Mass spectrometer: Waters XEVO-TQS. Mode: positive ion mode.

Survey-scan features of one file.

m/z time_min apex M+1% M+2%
89.048 9.14 2.4e7 - -
328.739 9.14 2.3e7 - -
157.701 9.14 2.3e7 - -
144.701 9.14 2.2e7 - -
130.099 9.14 2.1e7 - -
186.518 9.14 2.0e7 - -
158.661 9.14 2.0e7 - -
130.035 9.14 2.0e7 - -
329.315 9.14 1.9e7 - -
129.971 9.14 1.9e7 - -
173.519 9.14 1.8e7 - -
158.597 9.14 1.8e7 - -
371.127 9.14 1.7e7 - -
371.063 9.14 1.6e7 - -
157.573 9.14 1.6e7 - -
114.537 9.14 1.5e7 - -
131.957 9.16 5.6e7 - -
132.149 9.16 5.5e7 - -
131.829 9.16 5.4e7 - -
132.021 9.16 5.4e7 - -
131.893 9.16 5.2e7 - -
131.764 9.16 4.8e7 - -
132.213 9.16 4.8e7 - -
132.277 9.16 4.7e7 - -
132.341 9.16 4.5e7 - -
131.700 9.16 4.1e7 - -
131.636 9.16 3.8e7 - -
118.252 9.16 3.4e7 - -
132.405 9.16 3.2e7 - -
131.572 9.16 3.0e7 - -
143.804 9.16 2.9e7 - -
157.829 9.16 2.8e7 - -
144.316 9.16 2.6e7 - -
143.740 9.16 2.6e7 - -
88.856 9.16 2.6e7 - -
157.893 9.16 2.4e7 - -
481.255 9.16 1.8e7 - -
96.925 9.16 1.8e7 - -
157.060 9.16 1.6e7 - -
174.607 9.17 5.8e7 - -
175.055 9.17 4.7e7 - -
175.376 9.17 3.9e7 - -
118.124 9.17 3.6e7 - -
117.931 9.17 3.4e7 - -
117.803 9.17 3.3e7 - -
175.440 9.17 2.9e7 - -
117.675 9.17 2.5e7 - -
158.021 9.17 2.5e7 - -
158.918 9.17 2.4e7 - -
132.469 9.17 2.1e7 - -
59.331 9.17 1.7e7 - -
88.600 9.17 1.6e7 - -
371.319 9.17 1.6e7 - -
118.060 9.19 3.5e7 - -
118.316 9.19 2.8e7 - -
158.277 9.19 2.7e7 - -
158.405 9.19 2.0e7 - -
132.917 9.19 2.0e7 - -
144.637 9.19 1.9e7 - -
130.227 9.19 1.9e7 - -
144.573 9.19 1.8e7 - -
129.907 9.19 1.7e7 - -
393.409 9.19 1.7e7 - -
278.922 9.19 1.6e7 - -
216.808 9.19 1.5e7 - -
145.085 9.21 2.5e7 - -
279.050 9.21 1.6e7 - -
117.739 9.22 2.8e7 - -
117.611 9.22 2.2e7 - -
300.949 9.22 2.1e7 - -
301.013 9.22 2.0e7 - -
393.153 9.22 1.9e7 - -
301.205 9.22 1.9e7 - -
300.885 9.22 1.5e7 - -
423.118 9.22 1.5e7 - -
99.679 9.22 1.5e7 - -
301.333 9.24 1.8e7 - -
301.397 9.24 1.7e7 - -
301.077 9.24 1.7e7 - -
301.461 9.24 1.5e7 - -
695.156 9.26 1.5e7 - -
334.822 9.27 1.6e7 - -
393.473 9.27 1.6e7 - -
630.558 9.29 1.6e7 - -
630.302 9.29 1.5e7 - -
315.613 9.31 2.0e7 - -
148.799 9.31 2.0e7 - -
676.206 9.31 1.9e7 - -
149.248 9.31 1.8e7 - -
271.494 9.31 1.8e7 - -
315.100 9.32 3.4e7 - -
315.164 9.32 3.4e7 - -
315.356 9.32 3.2e7 - -
314.844 9.32 3.1e7 - -
314.908 9.32 2.9e7 - -
315.420 9.32 2.9e7 - -
314.780 9.32 2.6e7 - -
335.334 9.32 1.8e7 - -
278.986 9.32 1.8e7 - -
676.270 9.32 1.5e7 - -
